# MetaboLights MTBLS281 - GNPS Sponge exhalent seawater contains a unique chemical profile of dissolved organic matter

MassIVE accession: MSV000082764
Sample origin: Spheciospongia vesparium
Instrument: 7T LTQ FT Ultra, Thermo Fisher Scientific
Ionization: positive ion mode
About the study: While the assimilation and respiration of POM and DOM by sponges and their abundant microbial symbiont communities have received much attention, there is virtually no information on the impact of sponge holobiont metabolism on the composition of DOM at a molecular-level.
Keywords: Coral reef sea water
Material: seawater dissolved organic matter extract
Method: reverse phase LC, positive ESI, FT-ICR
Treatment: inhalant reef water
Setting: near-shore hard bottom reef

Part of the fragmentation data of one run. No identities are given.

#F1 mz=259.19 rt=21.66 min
{128.9453, 141}  {146.9589, 443}  {159.2079, 55}  {199.0956, 63}  {201.1017, 67}  {202.9910, 55}  {213.1699, 112}  {214.1164, 59}  {216.1623, 59}  {217.0587, 56}  {218.2095, 56}  {231.1788, 148}  {240.9989, 999}  {242.0936, 79}

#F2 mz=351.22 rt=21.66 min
{204.8884, 65}  {249.2598, 86}  {271.0150, 43}  {273.1645, 53}  {291.2108, 74}  {293.1377, 100}  {305.1954, 128}  {307.2906, 61}  {309.2638, 75}  {315.2965, 143}  {319.0858, 47}  {333.0970, 999}  {334.1335, 104}  {342.2863, 41}

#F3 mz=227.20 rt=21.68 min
{80.9576, 161}  {94.9433, 395}  {108.8932, 614}  {113.0538, 183}  {121.0166, 301}  {135.0112, 524}  {149.1410, 208}  {158.9851, 104}  {168.0217, 181}  {181.0650, 188}  {185.1838, 199}  {191.1100, 654}  {199.0004, 140}  {209.0046, 999}

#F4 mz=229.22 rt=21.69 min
{105.0093, 51}  {128.9790, 43}  {140.1391, 31}  {147.1580, 38}  {150.9893, 393}  {159.1410, 78}  {170.0864, 117}  {173.1087, 100}  {187.0723, 74}  {193.0183, 105}  {197.1086, 78}  {200.9906, 195}  {211.0681, 999}  {212.1544, 56}

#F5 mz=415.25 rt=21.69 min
{288.1814, 57}  {333.0471, 144}  {335.1390, 125}  {351.2702, 83}  {353.0080, 58}  {355.2803, 63}  {369.2098, 139}  {370.1659, 160}  {370.9540, 119}  {373.1712, 78}  {379.1726, 203}  {383.4075, 122}  {397.0929, 999}  {398.0121, 142}

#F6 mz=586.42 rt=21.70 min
{371.2749, 50}  {459.1395, 117}  {492.2262, 43}  {523.3036, 93}  {524.4004, 49}  {539.5382, 67}  {541.1202, 43}  {542.0692, 63}  {543.3575, 51}  {550.6450, 98}  {551.2129, 61}  {568.0369, 257}  {569.1521, 999}  {569.7001, 65}

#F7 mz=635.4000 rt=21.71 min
{373.3835, 84}  {411.1302, 83}  {463.2997, 999}  {497.5523, 97}  {537.2494, 158}  {545.5368, 131}  {590.4105, 101}  {591.2758, 112}  {592.2098, 142}  {599.1368, 185}  {604.1966, 84}  {616.6279, 155}  {617.2819, 816}  {618.4083, 109}

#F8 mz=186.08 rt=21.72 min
{59.9019, 49}  {87.9049, 31}  {125.9037, 209}  {127.0164, 71}  {130.1229, 112}  {138.0715, 91}  {139.9654, 45}  {141.8985, 29}  {143.9517, 216}  {158.0641, 53}  {167.9988, 999}  {168.9417, 25}  {170.9511, 58}  {177.0329, 32}

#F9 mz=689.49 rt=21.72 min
{378.1937, 86}  {473.6618, 99}  {608.1804, 211}  {625.9590, 106}  {632.4707, 147}  {643.1188, 130}  {643.6310, 143}  {644.1711, 356}  {645.5166, 155}  {649.6498, 118}  {653.3388, 134}  {654.1465, 92}  {671.0681, 999}  {672.3621, 186}

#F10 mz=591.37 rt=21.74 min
{273.2395, 35}  {375.2587, 70}  {419.1715, 999}  {420.1934, 164}  {433.0734, 35}  {463.3281, 56}  {501.3943, 71}  {503.2437, 107}  {547.2632, 34}  {555.3710, 128}  {556.4251, 75}  {561.1053, 41}  {573.3021, 256}  {574.1815, 101}

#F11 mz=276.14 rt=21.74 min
{191.8739, 54}  {202.0470, 115}  {203.9593, 73}  {212.0978, 52}  {216.0718, 115}  {220.1596, 78}  {230.0697, 225}  {231.2211, 139}  {232.0916, 105}  {233.2818, 105}  {244.0607, 62}  {248.1356, 133}  {256.9413, 62}  {258.1039, 999}

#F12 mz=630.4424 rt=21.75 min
{199.1212, 641}  {331.1870, 69}  {472.2222, 37}  {481.4606, 57}  {574.9631, 41}  {584.3069, 31}  {586.1804, 74}  {587.2396, 33}  {594.1429, 88}  {594.7773, 77}  {612.1680, 164}  {613.1774, 999}  {617.7847, 34}  {621.2520, 43}

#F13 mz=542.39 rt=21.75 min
{199.1187, 802}  {255.2151, 27}  {327.2797, 27}  {342.9904, 25}  {415.3221, 51}  {451.1314, 31}  {480.4948, 43}  {496.1396, 30}  {498.1284, 29}  {499.3979, 26}  {506.2181, 39}  {507.2650, 64}  {524.1633, 263}  {525.2219, 999}

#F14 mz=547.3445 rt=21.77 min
{375.2294, 999}  {376.2697, 113}  {427.1737, 67}  {441.4762, 55}  {459.4879, 124}  {484.4080, 70}  {485.3091, 80}  {487.3108, 60}  {501.3658, 99}  {503.5348, 168}  {511.0649, 297}  {515.0942, 74}  {529.0627, 828}  {530.1454, 184}

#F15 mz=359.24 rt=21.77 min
{231.2522, 72}  {247.1808, 75}  {299.0547, 103}  {313.2429, 197}  {314.1423, 67}  {315.1544, 61}  {317.2207, 58}  {323.2514, 130}  {330.1475, 62}  {331.2617, 63}  {339.8015, 56}  {340.3820, 209}  {341.1136, 999}  {342.1117, 149}

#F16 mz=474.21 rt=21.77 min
{350.2583, 60}  {373.9410, 61}  {376.2815, 65}  {392.1945, 62}  {400.0203, 62}  {412.2146, 116}  {413.3520, 81}  {420.0678, 88}  {429.1591, 154}  {430.3642, 277}  {438.2950, 112}  {455.2086, 330}  {456.1528, 999}  {457.2618, 77}

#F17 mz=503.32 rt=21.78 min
{319.3751, 66}  {331.1678, 999}  {375.1010, 98}  {376.0789, 65}  {383.1759, 66}  {439.4045, 71}  {446.9666, 59}  {457.2389, 132}  {458.1700, 64}  {459.0862, 131}  {467.2063, 240}  {479.8699, 62}  {485.1617, 879}  {486.0488, 147}

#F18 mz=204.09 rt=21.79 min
{83.9371, 31}  {125.8826, 625}  {137.9820, 109}  {143.8896, 31}  {144.9593, 40}  {161.1311, 34}  {162.1002, 57}  {163.0613, 52}  {168.0434, 399}  {176.0204, 51}  {186.0206, 999}  {187.1042, 50}  {189.1751, 23}

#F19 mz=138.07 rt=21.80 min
{69.0320, 100}  {93.9997, 133}  {94.8792, 180}  {96.8641, 999}  {110.0235, 430}  {110.9284, 408}  {119.8490, 243}  {120.9092, 169}

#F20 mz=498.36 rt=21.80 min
{371.1516, 31}  {407.3644, 32}  {411.1855, 33}  {417.0321, 30}  {426.7541, 36}  {436.2732, 33}  {452.2002, 31}  {453.3417, 71}  {454.2276, 62}  {455.3551, 30}  {462.1382, 127}  {463.1390, 45}  {480.1295, 426}  {481.1450, 999}

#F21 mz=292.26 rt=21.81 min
{204.1707, 49}  {219.1951, 999}  {220.1200, 37}  {231.1470, 39}  {232.8345, 73}  {234.0156, 44}  {246.1312, 144}  {247.0007, 47}  {249.0773, 41}  {249.8687, 60}  {264.1566, 61}  {271.2824, 44}  {274.1221, 819}  {275.1246, 252}

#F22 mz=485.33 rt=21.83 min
{321.1855, 47}  {397.3471, 48}  {414.2101, 41}  {421.3234, 147}  {424.2695, 61}  {425.2595, 47}  {439.2095, 120}  {440.2514, 46}  {441.2036, 95}  {443.7716, 44}  {449.2145, 439}  {453.3601, 52}  {467.1761, 999}  {468.0941, 179}

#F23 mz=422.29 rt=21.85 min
{359.2854, 23}  {377.2583, 24}  {379.1844, 21}  {387.1185, 844}  {404.0096, 109}  {405.0763, 999}

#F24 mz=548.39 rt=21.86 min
{375.2298, 312}  {421.4594, 275}  {449.2739, 588}  {467.2364, 494}  {485.0576, 694}  {487.2100, 361}  {502.7585, 361}  {504.3081, 521}  {505.2880, 189}  {512.2206, 406}  {513.2498, 316}  {530.1011, 999}  {530.7571, 226}  {531.2691, 640}

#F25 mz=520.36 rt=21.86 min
{344.9821, 42}  {433.2383, 174}  {448.3212, 38}  {457.1194, 62}  {463.4887, 51}  {467.0505, 131}  {475.0899, 124}  {477.0338, 109}  {484.7521, 999}  {485.3613, 296}  {499.6606, 49}  {502.1352, 411}  {502.6731, 93}  {503.3823, 232}

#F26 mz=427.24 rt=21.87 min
{269.2336, 172}  {287.1445, 86}  {345.3983, 94}  {365.1138, 100}  {367.0312, 90}  {381.1461, 98}  {382.2334, 97}  {383.0931, 230}  {387.2730, 72}  {391.1763, 132}  {399.1352, 75}  {408.3654, 124}  {409.1991, 999}  {410.2712, 118}

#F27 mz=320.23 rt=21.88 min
{174.0798, 36}  {206.0275, 37}  {256.1880, 32}  {260.2928, 31}  {262.1599, 32}  {274.1238, 164}  {275.2130, 30}  {276.1406, 34}  {284.0656, 85}  {288.2736, 73}  {295.7687, 33}  {302.1035, 999}  {303.1148, 71}  {320.2326, 165}

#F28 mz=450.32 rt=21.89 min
{360.2254, 112}  {361.2777, 124}  {366.0704, 139}  {387.1659, 227}  {388.0279, 126}  {391.2911, 127}  {405.0961, 311}  {405.9330, 279}  {409.0891, 139}  {414.2111, 199}  {415.3580, 180}  {432.0605, 999}  {433.2185, 592}  {441.2326, 145}

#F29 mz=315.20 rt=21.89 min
{185.1519, 44}  {241.1706, 136}  {243.2615, 40}  {245.2297, 38}  {255.1972, 102}  {257.1258, 58}  {261.2805, 46}  {269.0611, 118}  {271.2054, 83}  {273.1195, 75}  {279.1521, 41}  {287.1468, 76}  {297.1640, 999}  {298.1224, 73}

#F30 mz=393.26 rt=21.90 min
{203.0938, 84}  {264.7590, 58}  {265.2851, 86}  {289.0736, 60}  {291.2667, 65}  {304.0500, 70}  {304.8456, 106}  {329.1133, 95}  {347.1172, 711}  {349.3078, 101}  {357.0728, 144}  {365.0555, 108}  {375.1744, 999}  {376.1728, 145}

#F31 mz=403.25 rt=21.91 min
{276.1905, 124}  {300.1981, 68}  {325.0921, 67}  {330.9717, 65}  {339.2218, 157}  {341.1827, 85}  {343.2248, 112}  {357.3400, 187}  {359.3598, 158}  {360.3436, 70}  {366.9884, 233}  {372.2338, 61}  {385.0686, 999}  {386.1787, 212}

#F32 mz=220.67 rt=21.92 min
{149.9786, 95}  {162.1597, 93}  {164.9942, 85}  {174.0398, 69}  {174.9859, 260}  {176.1382, 95}  {177.0993, 248}  {178.0620, 158}  {178.8459, 264}  {188.0197, 64}  {193.0697, 224}  {202.0067, 844}  {203.0845, 999}  {204.1121, 188}

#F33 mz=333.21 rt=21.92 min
{241.1058, 60}  {251.1254, 53}  {269.1669, 100}  {273.0329, 145}  {275.2697, 39}  {277.2330, 40}  {287.1897, 158}  {289.1417, 93}  {290.1926, 49}  {291.2739, 63}  {297.2171, 237}  {305.1679, 68}  {315.1277, 999}  {316.2261, 85}

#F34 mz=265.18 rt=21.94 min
{163.0340, 20}  {181.0973, 134}  {181.9903, 999}  {191.0913, 22}  {205.1962, 45}  {206.1436, 27}  {219.0464, 84}  {222.1427, 29}  {222.9899, 38}  {229.1123, 55}  {233.1088, 60}  {237.1749, 46}  {247.1223, 419}  {248.0773, 74}

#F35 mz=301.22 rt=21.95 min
{198.9873, 60}  {227.0945, 66}  {231.0943, 58}  {237.1387, 63}  {241.1530, 141}  {242.2579, 98}  {255.2137, 206}  {259.2611, 89}  {265.0220, 150}  {269.1156, 92}  {273.1371, 89}  {283.0914, 999}  {284.1039, 130}  {286.1237, 89}

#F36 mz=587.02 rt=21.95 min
{416.3978, 140}  {459.0421, 154}  {459.7748, 154}  {505.1146, 174}  {525.3505, 233}  {542.2939, 223}  {543.0421, 282}  {547.0315, 163}  {550.1434, 142}  {551.0690, 381}  {554.4750, 139}  {568.2015, 899}  {568.7139, 149}  {569.3351, 999}

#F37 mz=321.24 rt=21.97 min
{179.2166, 44}  {185.0466, 40}  {189.1284, 44}  {219.0693, 41}  {225.1790, 56}  {261.2154, 79}  {263.1557, 40}  {275.1654, 106}  {285.0750, 138}  {289.0518, 62}  {291.2492, 51}  {293.1642, 103}  {303.0718, 999}  {304.0409, 95}

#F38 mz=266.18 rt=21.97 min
{166.0805, 45}  {174.2048, 61}  {178.1384, 92}  {181.1336, 73}  {182.0887, 885}  {183.0225, 999}  {194.1060, 52}  {206.1157, 188}  {219.9851, 258}  {221.0651, 121}  {224.1857, 71}  {238.2325, 156}  {248.0235, 718}  {249.0230, 157}

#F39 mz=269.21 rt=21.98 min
{141.0651, 28}  {165.1326, 21}  {197.1206, 22}  {199.2150, 27}  {209.1521, 53}  {215.1756, 30}  {223.0193, 102}  {226.0593, 56}  {227.0698, 45}  {233.0737, 127}  {236.9606, 51}  {241.0258, 43}  {251.1228, 999}  {252.0292, 48}

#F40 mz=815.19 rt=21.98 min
{335.0638, 321}  {354.9494, 606}  {394.2835, 315}  {442.4314, 312}  {443.1593, 543}  {533.2164, 449}  {543.5618, 999}  {569.1078, 855}  {635.1193, 296}  {695.3429, 378}  {754.6978, 554}  {778.3866, 463}  {779.1379, 687}  {797.2944, 651}

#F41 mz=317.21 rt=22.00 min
{187.1820, 47}  {189.0095, 46}  {215.2742, 39}  {233.0480, 49}  {239.1447, 36}  {255.0794, 32}  {257.0433, 155}  {271.1089, 131}  {272.3317, 33}  {275.0280, 54}  {281.0922, 76}  {285.0864, 36}  {299.1258, 999}  {300.1609, 64}

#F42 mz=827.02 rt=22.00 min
{266.0714, 136}  {451.4114, 132}  {461.3664, 352}  {600.3910, 205}  {654.3920, 153}  {698.8991, 146}  {736.8195, 157}  {747.4224, 239}  {753.9099, 151}  {782.3334, 300}  {791.2349, 227}  {808.2617, 999}  {808.8235, 286}  {809.5515, 306}

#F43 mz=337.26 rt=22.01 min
{131.1640, 22}  {154.0912, 21}  {195.0947, 24}  {229.2707, 24}  {259.1913, 32}  {263.0442, 43}  {277.0482, 69}  {278.1903, 26}  {291.1115, 117}  {293.1464, 25}  {301.1913, 113}  {309.1776, 31}  {318.9462, 999}  {319.9707, 110}

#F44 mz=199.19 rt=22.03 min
{80.9224, 154}  {83.0874, 85}  {92.8738, 83}  {95.9186, 159}  {97.1187, 137}  {100.0630, 127}  {111.0198, 99}  {128.9713, 114}  {139.0349, 79}  {143.1241, 142}  {157.0983, 316}  {171.0518, 244}  {181.0220, 999}  {182.0579, 89}

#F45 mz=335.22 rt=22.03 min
{148.8725, 50}  {207.1829, 50}  {261.2657, 71}  {275.1587, 85}  {277.1002, 49}  {279.2241, 47}  {289.2936, 62}  {290.0684, 54}  {291.2758, 79}  {299.1766, 157}  {303.0703, 49}  {307.2354, 51}  {317.1230, 999}  {317.8657, 56}

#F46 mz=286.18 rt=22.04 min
{142.1064, 29}  {167.0157, 106}  {184.0286, 999}  {184.9851, 103}  {214.1508, 25}  {226.0463, 66}  {226.9967, 44}  {240.0473, 32}  {244.1670, 28}  {254.1458, 72}  {257.9531, 68}  {268.0590, 397}  {269.1514, 60}  {271.2885, 26}

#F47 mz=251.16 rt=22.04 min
{121.1394, 91}  {134.9980, 83}  {149.0980, 128}  {173.1002, 132}  {176.9944, 890}  {187.1258, 96}  {189.1256, 95}  {191.0724, 514}  {194.9980, 110}  {205.0125, 331}  {207.1991, 80}  {209.2172, 184}  {223.1339, 110}  {233.0598, 999}

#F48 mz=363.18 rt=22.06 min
{284.9932, 55}  {303.2975, 117}  {316.1422, 76}  {317.1514, 137}  {317.8382, 61}  {320.2951, 58}  {326.2288, 71}  {327.0829, 95}  {328.3619, 53}  {331.0355, 87}  {335.1905, 90}  {344.2285, 329}  {345.0966, 999}  {346.2195, 136}

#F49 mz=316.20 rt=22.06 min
{185.1165, 102}  {187.1386, 266}  {188.0167, 541}  {242.0200, 152}  {254.0542, 92}  {256.2896, 60}  {270.1263, 237}  {272.1309, 75}  {274.1351, 179}  {280.3331, 57}  {285.0510, 54}  {287.9753, 118}  {298.0508, 999}  {298.9236, 157}

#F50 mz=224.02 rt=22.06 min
{162.9846, 119}  {164.0845, 295}  {165.0836, 778}  {176.9714, 150}  {178.0079, 423}  {181.1346, 299}  {182.0711, 227}  {182.8997, 999}  {195.0569, 131}  {196.1229, 221}  {205.1353, 708}  {206.0795, 808}  {207.2037, 143}  {208.1226, 124}

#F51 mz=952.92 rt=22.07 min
{508.3235, 465}  {543.0839, 223}  {649.2235, 984}  {660.4240, 621}  {736.0081, 904}  {750.3376, 270}  {832.6288, 351}  {872.5481, 272}  {890.2578, 432}  {905.5541, 602}  {908.4463, 498}  {914.6456, 516}  {916.1453, 765}  {934.3492, 999}

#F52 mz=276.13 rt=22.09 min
{138.0874, 49}  {185.9602, 51}  {205.1378, 66}  {214.1801, 69}  {216.1606, 177}  {217.1209, 122}  {230.0419, 285}  {232.0533, 62}  {232.9685, 89}  {234.1094, 141}  {246.1626, 75}  {248.1194, 124}  {258.1084, 999}  {259.0923, 121}

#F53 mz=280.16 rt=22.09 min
{148.8839, 395}  {149.9916, 373}  {166.8938, 861}  {167.9182, 999}  {221.0513, 75}  {222.0387, 56}  {234.1947, 153}  {235.1373, 57}  {238.0825, 80}  {244.1261, 82}  {245.1709, 91}  {252.2434, 97}  {262.0126, 669}  {263.0376, 187}

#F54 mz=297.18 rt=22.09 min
{189.1189, 87}  {197.1506, 89}  {199.0118, 67}  {236.9948, 123}  {241.0843, 139}  {250.9822, 243}  {253.1645, 212}  {254.2036, 82}  {255.2438, 79}  {261.1471, 93}  {269.2127, 148}  {278.1089, 104}  {279.1287, 999}  {280.1790, 128}

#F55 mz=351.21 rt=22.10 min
{209.0858, 64}  {245.1464, 49}  {277.2437, 130}  {278.7966, 38}  {286.2026, 43}  {292.9601, 60}  {295.1552, 191}  {305.1721, 79}  {309.2193, 85}  {315.1700, 240}  {319.0138, 63}  {331.9168, 39}  {333.1281, 999}  {334.2912, 99}

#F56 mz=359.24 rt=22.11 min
{229.0685, 85}  {232.1865, 78}  {271.0149, 74}  {281.0138, 114}  {298.2261, 65}  {299.2948, 78}  {313.1746, 212}  {314.1055, 192}  {315.2692, 66}  {323.1072, 123}  {327.1630, 109}  {340.2558, 147}  {341.1295, 999}  {342.1097, 296}

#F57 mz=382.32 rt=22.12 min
{264.2673, 77}  {309.1159, 75}  {322.1489, 75}  {324.2074, 97}  {335.8681, 92}  {337.1263, 279}  {338.1436, 219}  {338.7440, 130}  {339.3447, 70}  {346.3502, 125}  {351.1892, 73}  {354.8585, 63}  {364.1249, 999}  {365.1116, 290}

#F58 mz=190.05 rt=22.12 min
{120.0135, 103}  {134.0793, 76}  {144.1108, 55}  {145.0847, 176}  {146.0782, 50}  {147.1157, 150}  {147.9792, 312}  {148.9660, 999}  {154.0070, 58}  {162.1206, 471}  {172.1205, 808}  {173.0689, 361}  {175.0929, 141}  {188.0723, 47}

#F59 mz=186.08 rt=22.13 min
{59.9357, 46}  {97.9937, 32}  {112.0729, 24}  {126.0050, 229}  {127.0335, 41}  {130.0243, 51}  {137.9689, 64}  {139.9713, 45}  {142.1331, 70}  {143.9299, 145}  {154.1600, 34}  {158.0787, 50}  {167.9910, 999}  {177.0096, 46}

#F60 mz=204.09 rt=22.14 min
{125.8937, 693}  {138.0626, 98}  {144.1435, 34}  {148.0059, 41}  {158.0160, 39}  {161.8954, 67}  {162.9259, 46}  {167.9269, 351}  {176.1400, 39}  {185.9573, 999}  {187.0932, 38}

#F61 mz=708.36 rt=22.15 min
{365.2287, 121}  {493.4345, 147}  {591.8986, 128}  {608.2471, 120}  {626.4102, 230}  {630.2266, 217}  {649.3140, 112}  {664.1999, 310}  {672.9953, 220}  {685.4862, 163}  {690.1112, 999}  {690.8473, 410}  {691.5650, 184}  {699.3087, 354}

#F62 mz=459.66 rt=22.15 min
{265.7116, 63}  {312.7491, 64}  {331.1718, 107}  {332.0689, 72}  {395.3592, 52}  {399.1383, 111}  {414.3408, 78}  {415.2130, 163}  {416.1776, 64}  {423.2654, 143}  {427.1675, 64}  {441.1725, 999}  {442.1279, 298}  {443.4800, 65}

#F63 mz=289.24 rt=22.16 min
{134.8471, 60}  {175.8459, 39}  {187.0019, 36}  {215.0026, 36}  {216.1767, 56}  {243.2596, 208}  {244.1475, 38}  {246.2875, 44}  {246.9212, 51}  {253.1654, 64}  {257.1129, 53}  {261.1718, 81}  {271.0649, 999}  {272.0671, 232}

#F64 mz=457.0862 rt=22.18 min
{257.1611, 54}  {265.1274, 61}  {293.2043, 110}  {311.1867, 135}  {329.1073, 113}  {393.2638, 152}  {396.3022, 61}  {397.2755, 50}  {411.1784, 212}  {420.0435, 76}  {421.0450, 494}  {425.1437, 69}  {438.2226, 490}  {439.1491, 999}

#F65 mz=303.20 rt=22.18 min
{187.1986, 126}  {201.1046, 61}  {203.1914, 61}  {211.2253, 51}  {227.1533, 61}  {229.1561, 205}  {247.1601, 74}  {257.1355, 172}  {258.2450, 61}  {259.2362, 83}  {267.0503, 127}  {275.1252, 98}  {285.1094, 999}  {286.0882, 197}

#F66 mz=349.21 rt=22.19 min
{151.0979, 39}  {249.2306, 36}  {277.1873, 37}  {287.2843, 40}  {289.1247, 65}  {295.2188, 92}  {303.0374, 100}  {303.9826, 64}  {305.1471, 62}  {313.1462, 130}  {319.0198, 50}  {330.3404, 101}  {331.1386, 999}  {332.1534, 156}

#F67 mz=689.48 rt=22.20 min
{357.3058, 65}  {487.0504, 82}  {560.4439, 67}  {561.3712, 90}  {627.1715, 87}  {627.7096, 83}  {645.1303, 182}  {653.2867, 193}  {654.2264, 109}  {661.0554, 70}  {670.7043, 105}  {671.2661, 999}  {672.1049, 320}  {673.3901, 93}

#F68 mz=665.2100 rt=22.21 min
{288.3421, 89}  {475.1621, 191}  {504.5002, 112}  {505.0204, 79}  {571.2343, 90}  {575.2487, 84}  {588.8137, 144}  {605.2385, 97}  {621.1787, 204}  {629.3427, 94}  {633.0572, 81}  {645.5535, 168}  {646.1622, 142}  {647.2634, 999}

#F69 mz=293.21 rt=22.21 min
{194.0117, 44}  {219.1416, 158}  {220.1008, 264}  {229.1949, 68}  {233.0504, 85}  {247.0293, 276}  {248.2155, 107}  {251.0857, 68}  {257.1438, 129}  {263.1926, 90}  {265.1777, 91}  {272.3432, 75}  {275.1052, 999}  {276.0326, 121}

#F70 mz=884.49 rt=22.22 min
{438.1434, 128}  {472.3596, 127}  {628.4465, 286}  {641.1864, 358}  {702.2152, 161}  {706.4054, 255}  {717.6181, 286}  {756.2451, 572}  {766.5130, 257}  {767.2098, 406}  {795.5798, 234}  {843.7360, 999}  {848.0016, 205}  {866.0820, 608}

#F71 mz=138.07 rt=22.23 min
{77.9496, 34}  {82.0384, 48}  {94.8859, 42}  {95.9598, 999}  {110.0173, 570}  {111.0469, 165}  {119.9458, 179}  {121.0155, 286}

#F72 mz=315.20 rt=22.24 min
{184.9596, 51}  {186.9851, 227}  {231.1245, 34}  {241.2524, 147}  {251.0865, 91}  {255.2798, 59}  {256.9784, 44}  {269.2783, 176}  {271.2796, 34}  {273.0626, 53}  {279.0628, 208}  {287.2060, 66}  {297.1125, 999}  {298.2119, 77}

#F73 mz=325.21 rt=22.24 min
{251.0044, 60}  {254.0925, 41}  {261.1304, 31}  {265.1953, 36}  {268.1114, 287}  {269.0880, 999}  {279.1389, 67}  {279.9316, 34}  {289.1700, 52}  {293.0645, 97}  {296.9989, 64}  {307.0615, 475}  {308.0817, 58}  {309.2956, 31}

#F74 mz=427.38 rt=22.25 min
{243.0385, 53}  {268.7637, 93}  {269.2932, 118}  {287.0648, 148}  {346.0297, 65}  {363.1574, 62}  {365.2900, 91}  {366.2745, 83}  {381.2164, 113}  {383.1397, 104}  {384.1545, 72}  {391.0955, 167}  {409.1150, 999}  {410.1700, 286}

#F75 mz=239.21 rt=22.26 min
{107.1391, 46}  {125.0225, 59}  {157.0376, 70}  {175.2081, 64}  {178.9738, 42}  {179.9557, 64}  {182.1164, 43}  {193.0729, 105}  {195.1658, 86}  {196.8887, 352}  {203.2157, 71}  {211.1312, 226}  {221.1188, 999}  {222.1211, 226}

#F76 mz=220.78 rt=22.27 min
{145.9124, 111}  {148.9279, 101}  {161.2056, 188}  {162.0729, 146}  {163.0422, 206}  {175.0942, 530}  {175.9891, 127}  {177.1120, 288}  {178.0307, 161}  {192.0206, 281}  {193.1645, 278}  {202.0970, 866}  {203.0061, 999}  {204.1454, 396}

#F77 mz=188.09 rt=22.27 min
{83.9678, 66}  {109.9283, 80}  {110.9600, 75}  {125.9371, 692}  {127.9325, 112}  {128.9472, 140}  {141.9044, 162}  {146.0643, 128}  {147.0205, 66}  {153.1447, 58}  {155.9615, 83}  {160.0664, 99}  {170.0935, 999}  {171.0761, 89}

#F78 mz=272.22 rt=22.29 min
{89.9493, 999}  {212.1787, 41}  {216.0911, 50}  {226.0172, 78}  {227.2843, 68}  {230.0955, 51}  {240.1680, 28}  {242.2941, 36}  {243.2039, 37}  {244.0734, 51}  {254.1832, 275}  {255.2746, 73}  {257.2305, 36}  {262.8993, 55}

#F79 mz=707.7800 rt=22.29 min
{365.4320, 174}  {369.3518, 148}  {396.1319, 167}  {442.0291, 229}  {561.1320, 301}  {609.3800, 136}  {623.2780, 212}  {627.8224, 130}  {645.0466, 266}  {663.1938, 742}  {671.6462, 155}  {672.3226, 234}  {689.2421, 999}  {690.0219, 805}

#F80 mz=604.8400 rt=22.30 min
{402.1803, 156}  {406.8661, 147}  {477.3222, 236}  {506.3037, 147}  {541.1703, 169}  {542.4173, 157}  {543.1678, 143}  {547.4658, 176}  {559.2036, 301}  {569.1279, 333}  {574.8809, 173}  {577.1483, 228}  {586.1689, 919}  {587.1915, 999}

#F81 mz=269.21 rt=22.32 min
{154.9927, 142}  {187.2217, 35}  {199.1918, 35}  {205.0453, 30}  {209.1743, 54}  {213.1369, 77}  {215.2411, 78}  {223.1025, 72}  {225.1664, 43}  {227.1318, 64}  {233.2659, 71}  {241.0692, 34}  {251.0955, 999}  {252.1207, 114}

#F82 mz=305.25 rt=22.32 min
{163.1245, 216}  {175.2146, 45}  {199.2122, 102}  {231.0860, 90}  {245.1284, 49}  {247.1959, 53}  {249.1262, 53}  {259.1732, 185}  {261.0564, 76}  {269.2961, 251}  {275.1255, 63}  {277.1839, 76}  {287.1272, 999}  {288.1341, 124}

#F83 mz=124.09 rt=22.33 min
{81.0581, 23}  {81.9742, 25}  {82.9608, 999}  {93.9936, 27}  {96.0283, 43}  {97.0312, 54}  {105.9617, 208}  {106.8971, 242}

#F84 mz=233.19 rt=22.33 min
{94.9001, 42}  {145.1208, 49}  {163.0169, 136}  {173.0428, 148}  {174.0831, 49}  {177.0196, 271}  {187.0616, 105}  {189.0810, 310}  {191.0279, 567}  {201.9595, 53}  {203.1476, 64}  {205.1197, 999}  {214.9642, 700}  {217.0130, 40}

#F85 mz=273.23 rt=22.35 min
{89.9513, 891}  {90.9739, 222}  {113.8514, 74}  {182.0768, 73}  {199.0515, 124}  {213.2021, 110}  {213.9832, 82}  {227.1426, 113}  {229.1072, 268}  {231.0961, 138}  {241.1845, 127}  {245.2070, 175}  {255.1037, 999}  {255.8820, 72}

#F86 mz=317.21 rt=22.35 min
{175.1211, 76}  {203.2235, 54}  {213.2201, 33}  {253.2916, 61}  {257.1765, 121}  {258.0829, 63}  {261.1402, 72}  {271.2247, 218}  {272.0482, 94}  {273.1416, 49}  {275.1350, 42}  {281.2402, 80}  {299.1255, 999}  {300.0183, 84}

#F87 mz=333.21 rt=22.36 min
{191.0877, 52}  {259.1313, 65}  {261.1264, 40}  {269.2090, 40}  {273.1189, 108}  {287.1786, 126}  {289.2107, 94}  {291.1710, 47}  {297.0815, 189}  {301.1054, 47}  {305.1168, 93}  {305.9697, 37}  {315.0868, 999}  {316.0378, 50}

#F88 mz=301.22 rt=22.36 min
{197.0562, 79}  {213.0375, 79}  {214.9895, 109}  {241.1194, 112}  {242.1218, 99}  {245.0870, 90}  {255.1622, 186}  {257.0602, 76}  {259.0144, 115}  {265.1567, 291}  {271.1114, 82}  {273.1717, 140}  {283.0462, 999}  {284.1710, 236}

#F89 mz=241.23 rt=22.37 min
{108.9320, 61}  {162.9647, 79}  {171.1029, 35}  {181.0515, 45}  {195.1123, 119}  {196.0553, 37}  {197.0327, 66}  {199.1823, 290}  {205.1541, 36}  {213.1913, 172}  {213.9580, 38}  {222.9888, 999}  {224.1581, 86}  {233.1156, 62}

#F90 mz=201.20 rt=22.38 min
{71.0431, 151}  {88.0393, 999}  {88.9745, 476}  {101.8839, 716}  {103.0184, 378}  {116.1120, 180}  {117.1358, 245}  {131.1119, 139}  {144.9992, 151}  {159.1464, 254}  {159.8402, 187}  {173.1402, 248}  {182.9923, 225}  {186.2248, 153}

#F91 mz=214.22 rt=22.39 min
{71.0168, 70}  {126.0381, 33}  {154.1164, 77}  {158.0161, 276}  {168.0123, 77}  {172.1123, 999}  {172.9667, 403}  {182.0274, 36}  {184.0721, 38}  {186.1044, 55}  {187.1888, 70}  {195.9982, 271}  {197.1299, 110}  {199.0698, 74}
